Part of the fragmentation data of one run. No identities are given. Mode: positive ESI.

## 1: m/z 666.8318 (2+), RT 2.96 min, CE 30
809.415:999 752.393:739
511.285:469 155.081:451
810.417:358 1179.580:313
568.308:299 753.399:261
1035.511:258 518.263:242
224.103:228 414.235:227
1178.594:223 1092.540:208
920.453:205 1034.525:184
242.112:153 1091.526:153
938.467:145 517.765:143
1036.517:140 299.135:134
244.166:132 512.289:132
281.125:130 226.118:118
518.763:111 1180.571:111
655.340:103 921.459:99
507.225:86 638.815:84
666.834:84 493.274:81
546.771:74 284.123:74

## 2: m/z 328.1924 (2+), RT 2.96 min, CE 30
86.096:999 414.235:712
244.165:331 301.187:185
584.340:178 70.065:140
415.237:133 129.066:101
226.155:99 171.076:92
129.102:88 101.071:80
86.060:72 585.341:59
84.081:57 72.081:57
147.112:54 207.621:51
87.100:49 143.117:45
527.318:43 175.119:37
245.169:37 127.086:36
155.081:35 396.224:34
286.138:31 283.177:22
110.071:21 116.070:21

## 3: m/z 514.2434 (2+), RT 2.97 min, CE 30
187.108:999 841.379:440
155.081:405 244.129:302
756.363:300 127.087:294
616.268:214 784.355:190
712.346:155 842.381:147
769.396:118 757.361:85
813.387:84 713.332:81
129.102:77 188.111:73
226.119:60 617.272:60
785.365:56 260.124:46
357.166:44 171.076:43
598.264:42 770.392:40
814.385:37 458.198:36
272.134:36 726.353:35
116.071:34 559.248:33
227.104:32 641.324:31
203.102:30 115.087:29
173.092:28 156.085:28

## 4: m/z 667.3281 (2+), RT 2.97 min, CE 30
809.414:999 752.394:660
155.081:535 511.287:452
1035.516:390 810.417:348
1179.573:340 568.309:299
920.445:264 518.261:251
414.236:237 753.395:234
1092.537:223 224.103:203
1034.531:190 242.113:185
938.461:183 1178.586:182
281.124:172 1180.560:146
244.165:146 299.135:132
1036.514:131 226.119:129
517.767:127 1091.540:125
518.761:117 301.187:114
1093.539:111 655.341:104
921.450:91 937.477:89
509.252:89 512.292:88
392.156:84 939.455:79

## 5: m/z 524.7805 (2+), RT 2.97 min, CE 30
821.426:999 667.352:565
822.429:318 382.706:310
117.102:285 764.406:235
127.087:195 228.134:187
341.218:144 211.108:144
668.353:137 554.304:131
110.071:129 334.180:116
155.082:115 932.459:106
497.283:95 383.208:92
466.240:79 804.398:74
194.081:71 765.410:70
285.155:65 391.207:59
243.109:57 419.203:56
129.102:45 329.192:44
268.130:42 933.464:42
186.087:37 168.077:36
334.680:35 200.139:34
266.114:32 171.077:32

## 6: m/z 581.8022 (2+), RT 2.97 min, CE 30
878.448:999 129.102:802
724.373:693 821.427:684
411.217:636 879.448:378
157.097:267 822.428:237
611.326:232 411.718:220
362.691:212 725.375:204
494.750:196 989.478:165
554.304:140 186.087:133
329.194:130 168.077:122
127.086:108 1006.507:107
342.178:90 495.248:84
285.156:82 804.403:80
861.422:75 266.114:72
155.082:69 363.191:68
990.500:65 272.173:61
268.130:55 1007.499:50
373.171:48 707.349:45
283.140:45 165.103:45

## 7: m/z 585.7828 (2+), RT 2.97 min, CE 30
492.732:999 407.698:501
570.299:449 159.113:429
493.233:413 920.458:241
375.698:214 460.732:202
171.076:191 408.198:189
984.457:149 513.278:136
436.209:132 717.332:130
187.108:128 807.415:103
155.081:100 244.129:95
871.408:93 921.459:91
143.081:91 571.302:87
750.388:86 653.337:83
127.087:81 461.234:74
376.201:71 985.455:69
814.390:67 415.238:63
404.209:62 245.095:55
436.711:48 415.165:46
301.152:44 181.097:44

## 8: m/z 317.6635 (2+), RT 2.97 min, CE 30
120.081:999 177.102:980
86.096:513 159.076:390
70.065:363 171.076:284
260.160:250 430.229:219
242.150:212 141.066:210
187.071:206 86.060:175
128.071:169 132.102:144
201.123:136 178.106:103
145.097:99 189.123:99
243.131:83 155.082:81
163.108:81 127.087:74
121.085:71 129.102:70
412.220:57 143.081:54
299.171:51 84.044:48
84.081:47 102.055:45
431.232:41 280.140:40
205.098:39 261.163:36
110.071:35 215.619:34

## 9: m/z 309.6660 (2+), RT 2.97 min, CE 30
120.081:999 177.102:926
414.234:444 244.165:376
301.187:252 207.621:196
86.096:191 70.065:188
129.102:181 84.081:146
86.060:145 226.154:115
171.076:112 147.113:94
415.240:85 178.106:77
121.084:65 84.044:64
155.081:52 127.087:50
205.098:50 286.140:49
208.123:47 72.081:47
74.060:45 130.086:41
143.081:36 101.107:35
245.168:34 302.188:29
132.102:23 130.050:23
283.176:22 396.224:22

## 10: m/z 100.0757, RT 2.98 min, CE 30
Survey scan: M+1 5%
100.076:999 100.040:8

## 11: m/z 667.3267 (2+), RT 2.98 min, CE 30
809.415:999 155.081:635
752.394:624 511.289:506
810.420:491 1035.514:431
1179.578:424 568.310:307
920.453:290 518.261:283
938.457:274 1092.534:261
224.103:244 753.398:220
281.125:203 299.134:192
1034.524:189 414.237:187
1036.517:185 242.113:178
1178.591:169 921.456:160
244.166:150 512.288:150
226.119:146 546.774:143
492.735:141 518.764:133
1093.541:124 1091.547:118
509.248:114 493.240:110
937.464:108 301.188:107
939.470:106 984.465:106

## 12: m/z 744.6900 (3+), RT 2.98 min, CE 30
954.453:999 784.384:830
187.071:738 159.076:686
526.256:615 955.456:491
1181.552:410 687.331:409
944.466:387 944.961:356
837.422:336 785.388:315
841.407:291 973.477:289
526.757:283 1108.526:276
972.974:272 1025.459:260
1051.507:260 517.257:259
155.081:244 163.108:222
995.486:217 1182.551:213
894.441:188 945.470:188
1023.499:186 860.417:176
1052.508:174 860.919:172
838.421:170 1023.995:168
268.128:166 896.435:157
1109.535:157 839.403:157

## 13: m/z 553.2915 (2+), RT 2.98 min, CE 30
822.429:999 129.102:825
765.407:700 668.355:636
667.352:619 383.207:536
382.706:408 821.426:404
764.404:392 823.429:280
157.097:251 466.741:199
127.087:184 950.483:179
766.406:178 933.463:163
497.282:139 555.308:131
186.088:126 168.077:125
155.081:125 669.357:123
130.106:113 334.680:113
329.193:109 334.181:107
383.709:104 498.285:101
467.244:88 285.155:85
932.461:81 805.402:79
266.114:66 748.388:64
951.493:57 747.389:56

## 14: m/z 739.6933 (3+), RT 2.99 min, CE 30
938.457:999 768.389:610
518.258:597 187.071:543
159.076:497 939.460:462
936.967:458 936.464:451
671.335:360 965.478:330
964.978:297 1181.554:296
825.410:292 518.760:270
837.419:225 769.392:219
155.081:216 1035.511:215
1092.534:200 1025.464:197
852.922:189 384.698:186
937.467:185 852.423:180
469.733:177 894.440:166
1182.553:162 995.489:159
1015.999:149 965.980:140
268.129:133 501.266:131
887.938:128 1015.502:128
171.076:128 327.129:127

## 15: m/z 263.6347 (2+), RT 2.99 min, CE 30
84.044:999 110.071:774
86.096:724 227.114:700
130.050:511 157.133:392
196.600:339 244.165:264
70.065:254 96.044:221
90.055:174 232.119:174
341.219:167 251.150:165
340.198:160 255.120:117
124.039:116 308.171:112
209.103:106 173.597:104
143.117:102 290.162:102
129.102:100 397.219:75
197.102:69 228.117:69
84.081:68 166.061:68
210.596:67 72.081:60
156.077:58 102.055:55
147.113:54 141.066:51
199.113:50 226.155:49

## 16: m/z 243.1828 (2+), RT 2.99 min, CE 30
193.138:999 102.091:368
345.238:322 243.183:246
202.107:227 193.640:190
123.117:189 85.065:150
302.196:136 57.070:111
173.123:102 62.060:89
164.609:83 215.152:68
324.217:56 86.096:54
346.242:52 81.070:43
70.065:35 67.054:34
173.625:26 303.200:24
162.076:22 424.307:22
215.653:22 203.110:20

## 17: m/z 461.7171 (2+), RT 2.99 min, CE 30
535.251:999 679.304:683
511.250:616 244.129:589
268.129:417 414.197:412
155.081:403 127.086:341
661.294:302 171.076:264
242.113:240 536.254:226
201.087:225 680.305:193
412.181:191 169.097:173
568.272:167 438.198:166
129.102:164 339.165:164
261.146:146 211.107:143
325.150:140 148.060:137
145.061:136 643.290:134
355.161:128 662.295:126
512.258:124 301.151:122
173.092:117 394.172:111
509.234:105 141.102:101
493.240:100 592.276:99

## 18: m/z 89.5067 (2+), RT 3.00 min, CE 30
77.999:999 87.004:844
44.049:382 113.964:363
89.507:138 42.034:109
131.974:89 98.512:84
82.997:66 68.994:51
86.506:37 78.500:30
72.081:22

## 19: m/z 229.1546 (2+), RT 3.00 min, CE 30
116.070:999 86.096:704
229.154:139 70.065:110
129.102:26

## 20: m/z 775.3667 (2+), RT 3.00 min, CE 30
187.108:999 244.129:491
679.341:418 155.081:365
412.219:270 582.288:250
736.360:225 1138.512:171
1363.628:161 493.240:149
1306.601:149 871.390:147
814.368:138 226.118:122
186.124:103 686.310:102
436.225:96 550.262:95
680.341:90 1307.597:89
325.150:82 396.185:81
1364.626:81 268.130:77
469.237:71 583.289:70
283.139:63 558.251:62
339.166:60 968.441:58
188.110:57 1139.511:56
1121.497:56 775.372:54
373.135:51 853.379:48

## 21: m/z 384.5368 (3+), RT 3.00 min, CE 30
314.651:999 363.178:413
266.125:273 315.152:258
296.160:212 236.624:204
259.135:195 217.118:191
405.722:190 183.149:180
628.295:176 500.237:147
199.108:143 300.654:128
419.719:128 363.678:105
155.093:105 250.622:100
235.119:100 249.098:93
406.220:79 420.222:62
314.171:57 211.144:57
629.299:57 237.126:56
501.238:50 397.209:47
364.180:47 259.636:44
349.184:44 252.170:38
297.164:37 329.194:35
315.656:35 284.678:34

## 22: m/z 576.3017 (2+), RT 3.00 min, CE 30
314.171:999 217.118:566
314.651:394 363.177:337
628.295:215 266.125:204
235.119:192 573.313:157
838.430:141 405.722:113
419.718:101 315.172:86
155.094:77 500.235:77
195.113:72 249.098:66
183.149:63 810.437:59
545.319:58 839.434:47
300.653:44 574.317:44
296.159:43 476.262:42
629.301:41 391.170:41
339.202:40 259.136:40
218.123:40 406.223:39
420.218:36 126.055:35
363.679:34 517.263:34
364.180:30 477.260:26

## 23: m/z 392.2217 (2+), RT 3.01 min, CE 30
414.235:999 101.071:826
129.066:630 584.340:337
655.377:330 244.165:263
86.096:247 415.237:169
155.081:119 301.187:118
656.380:108 585.344:92
226.155:85 527.320:65
129.102:63 171.076:61
115.086:59 84.081:54
86.060:52 200.103:48
143.081:42 396.223:41
147.113:37 127.086:36
309.182:32 286.139:32
102.074:31 189.087:26
245.169:24 242.150:21
712.399:20

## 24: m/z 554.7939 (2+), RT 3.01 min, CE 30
129.102:999 668.354:841
823.431:828 765.406:690
822.429:673 383.207:663
383.708:579 766.410:572
667.352:541 669.358:422
157.097:352 764.401:294
127.087:291 382.707:272
951.486:244 155.081:195
334.681:194 821.429:179
467.241:164 130.107:159
824.433:154 934.455:139
497.280:134 168.076:134
335.181:128 186.088:127
498.284:126 466.740:116
933.461:93 556.310:92
203.103:91 950.473:91
952.489:86 334.177:85
767.413:83 158.100:78

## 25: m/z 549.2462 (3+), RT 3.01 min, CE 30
647.829:999 705.341:950
695.385:718 173.056:713
604.314:699 648.329:645
380.194:610 705.839:496
679.827:483 733.855:461
171.077:430 412.231:430
759.381:418 680.333:398
582.338:369 737.341:366
636.306:363 329.194:357
765.857:345 476.227:326
646.334:290 734.356:281
994.491:259 348.196:247
766.353:236 600.269:225
737.841:213 772.322:204
604.809:202 636.813:196
706.343:188 648.833:188
572.277:179 380.697:173
715.304:171 696.376:164

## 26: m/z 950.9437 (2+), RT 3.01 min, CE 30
871.909:999 872.408:999
1645.763:426 872.905:398
1646.751:372 1007.490:331
823.381:202 1122.518:195
823.883:174 1307.595:161
1647.738:152 357.176:152
1475.686:151 1008.494:149
1532.709:146 1476.688:129
1123.518:122 624.299:122
1533.710:104 794.367:102
268.129:100 1308.599:100
736.326:93 256.129:72
738.347:66 1250.576:57
1107.518:57 238.118:56
824.385:55 155.081:55
738.846:54 766.860:52
426.197:52 863.394:46
1378.643:44 900.418:44

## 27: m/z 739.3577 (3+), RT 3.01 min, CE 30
938.458:999 518.259:705
768.388:587 739.361:559
936.461:497 964.979:488
187.071:481 939.462:383
159.076:377 936.969:347
155.081:324 671.336:304
837.415:273 965.479:270
1181.551:262 825.411:256
852.420:252 518.759:244
1035.506:214 1092.538:212
469.735:202 852.921:201
769.392:194 1025.460:184
894.441:181 937.475:180
1015.504:180 995.488:173
887.940:160 384.697:156
1016.000:136 171.076:132
1068.512:131 839.404:125
888.440:125 1093.533:124

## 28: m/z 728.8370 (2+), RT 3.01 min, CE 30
189.087:999 1240.593:333
1241.593:181 1268.587:155
1124.531:124 1096.536:121
1011.454:106 1155.503:99
506.229:92 171.076:89
548.771:84 1269.589:83
300.119:69 1013.501:66
942.462:58 1125.529:57
1097.536:43 1156.500:42
190.090:37 1014.504:32
1199.564:29 1012.456:29
371.158:29 584.281:28
514.741:26 188.103:26
549.278:25 943.463:24
1313.620:23 155.082:23
357.176:22 562.768:21
992.518:21 1028.471:21
696.341:21 1142.541:21

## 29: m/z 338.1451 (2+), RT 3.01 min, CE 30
84.044:999 120.081:917
72.081:877 102.055:849
177.102:842 148.060:781
130.050:659 245.077:569
86.096:560 129.102:482
84.081:303 227.067:251
157.096:231 226.155:225
199.071:222 471.255:220
301.187:213 86.060:213
217.082:188 236.131:177
167.082:171 116.071:164
232.611:157 298.141:152
171.076:147 358.209:140
414.234:135 185.092:132
244.165:123 344.147:105
178.105:104 147.113:98
139.086:97 326.134:95
110.071:87 235.092:75

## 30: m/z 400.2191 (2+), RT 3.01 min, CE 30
101.071:999 430.229:992
129.066:680 86.096:359
260.160:319 155.081:305
431.232:230 671.372:223
242.150:215 600.334:205
412.220:179 129.102:161
84.081:148 127.086:133
317.182:111 171.077:101
170.092:99 672.374:91
200.103:77 215.138:77
115.087:75 601.338:69
509.275:68 173.092:65
543.315:62 143.082:61
86.060:56 145.097:53
299.171:48 230.113:44
187.108:44 299.135:43
257.125:39 268.165:39
116.071:37 226.118:37

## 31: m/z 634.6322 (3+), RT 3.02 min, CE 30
430.229:999 693.822:580
694.325:453 260.124:397
357.176:280 171.076:213
260.160:199 694.826:155
821.426:147 764.406:141
412.220:133 268.129:130
242.150:126 237.123:126
431.232:126 1289.588:120
949.484:96 950.477:95
679.825:90 207.113:90
1290.605:86 155.082:80
560.260:77 822.427:77
680.325:75 773.359:74
651.319:69 766.351:66
1122.519:65 1119.516:63
382.707:62 624.298:62
426.199:62 667.351:61
772.857:61 951.438:59

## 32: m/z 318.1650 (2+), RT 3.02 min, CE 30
177.102:999 120.081:961
86.060:458 171.076:400
430.229:274 260.160:272
70.065:238 242.150:204
128.071:159 178.105:107
143.082:105 145.097:103
163.108:100 121.084:93
155.082:85 127.087:74
206.613:71 299.171:63
205.078:61 86.096:60
431.233:52 100.076:42
412.219:39 215.619:36
201.123:35 268.128:34
261.163:33 205.100:27
207.114:26 187.072:26
286.141:26 172.079:25
159.077:24 68.050:24
129.102:23 224.138:21

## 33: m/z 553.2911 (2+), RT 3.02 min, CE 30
667.352:999 129.102:959
822.427:769 382.706:654
668.356:610 383.207:555
764.404:539 821.426:488
765.407:463 157.097:388
127.087:305 950.481:236
155.082:218 823.426:185
334.180:172 383.709:160
466.743:154 497.281:150
766.404:149 555.307:148
669.358:125 933.459:116
334.681:113 130.106:104
187.071:99 186.087:93
951.470:90 168.077:88
268.129:78 747.381:73
748.382:73 169.061:70
142.050:69 226.934:69
329.193:67 932.461:65

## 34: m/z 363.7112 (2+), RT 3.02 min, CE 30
414.234:999 115.086:766
171.076:686 86.096:557
442.240:553 86.060:519
143.081:489 244.165:365
584.340:330 612.347:189
415.237:187 655.378:172
143.118:162 443.243:128
425.215:119 555.315:114
301.187:108 585.343:107
129.102:103 226.154:100
84.081:80 200.102:77
613.352:69 255.146:69
329.193:65 175.118:55
656.377:50 127.087:49
155.082:49 284.161:49
396.224:48 110.072:43
221.624:43 147.113:43
172.080:41 312.166:39

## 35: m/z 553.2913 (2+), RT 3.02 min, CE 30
821.426:999 129.102:981
667.353:918 382.706:826
764.403:816 822.426:390
383.207:357 157.097:306
668.354:270 765.406:248
127.087:205 334.180:197
950.470:189 497.282:177
932.461:170 155.081:155
329.193:119 203.103:117
466.240:114 949.489:96
186.087:88 334.680:85
285.156:82 168.077:78
136.076:74 187.071:70
933.460:66 747.376:65
266.114:64 268.131:61
555.306:61 142.050:60
823.431:55 171.077:52
466.739:49 342.178:48

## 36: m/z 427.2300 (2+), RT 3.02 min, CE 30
442.241:999 171.076:745
612.346:328 101.071:259
725.393:245 363.201:225
443.243:174 284.160:153
425.214:148 143.081:146
555.325:113 129.066:100
613.348:81 726.397:80
256.166:76 363.702:75
221.624:74 329.193:55
188.103:43 255.145:41
172.080:39 285.159:29
175.119:29 227.102:27
556.329:26 212.139:23
384.225:23 129.102:22
272.172:22 312.168:21
382.211:21

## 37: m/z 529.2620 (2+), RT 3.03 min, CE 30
187.107:999 244.129:569
155.081:256 187.074:181
127.086:115 343.198:83
159.076:53 244.094:47
286.139:44 343.158:37
226.118:31 268.130:29
511.251:23 129.102:23
315.166:22 227.101:20

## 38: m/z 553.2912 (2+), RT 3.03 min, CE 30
667.352:999 129.102:816
821.426:750 382.706:687
764.404:648 822.428:324
157.097:286 668.355:273
127.087:247 765.406:234
383.207:195 334.180:174
497.283:166 950.470:159
155.081:156 203.103:117
932.456:117 466.240:93
329.193:77 186.087:72
933.456:64 136.076:62
334.681:61 951.476:61
747.378:59 466.739:58
804.398:57 268.130:54
168.077:54 949.484:52
142.050:51 187.071:49
823.429:48 204.106:48
555.306:45 266.113:45

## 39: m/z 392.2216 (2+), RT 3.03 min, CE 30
101.071:999 415.238:710
414.235:686 129.066:641
656.380:410 189.087:337
585.343:330 86.096:272
244.165:263 155.081:135
416.241:126 245.169:120
102.074:119 130.070:114
309.181:106 584.340:104
657.381:99 655.377:99
226.155:80 301.187:79
86.060:71 115.087:71
528.322:63 302.189:59
586.348:57 143.082:55
177.102:54 171.077:51
129.102:51 200.103:48
397.228:45 87.100:40
396.225:39 227.158:33
127.087:32 84.081:32

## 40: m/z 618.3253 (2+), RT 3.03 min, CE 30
414.235:999 618.324:622
244.165:244 226.155:81
301.187:76 171.076:67
396.225:47 177.102:38
906.394:38 415.238:29
129.102:29 878.382:26
205.098:25 286.140:24
268.129:23

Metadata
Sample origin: Lacticaseibacillus casei
Instrument: Thermo Orbitrap Exploris 120
Sample: treatment: hydrogen peroxide oxidative stress; time: 2 hours; dose: 1.5 mM; material: bacterial cells; method: positive ion mode, reversed phase; medium: MRS; genotype: evolved strain
Project: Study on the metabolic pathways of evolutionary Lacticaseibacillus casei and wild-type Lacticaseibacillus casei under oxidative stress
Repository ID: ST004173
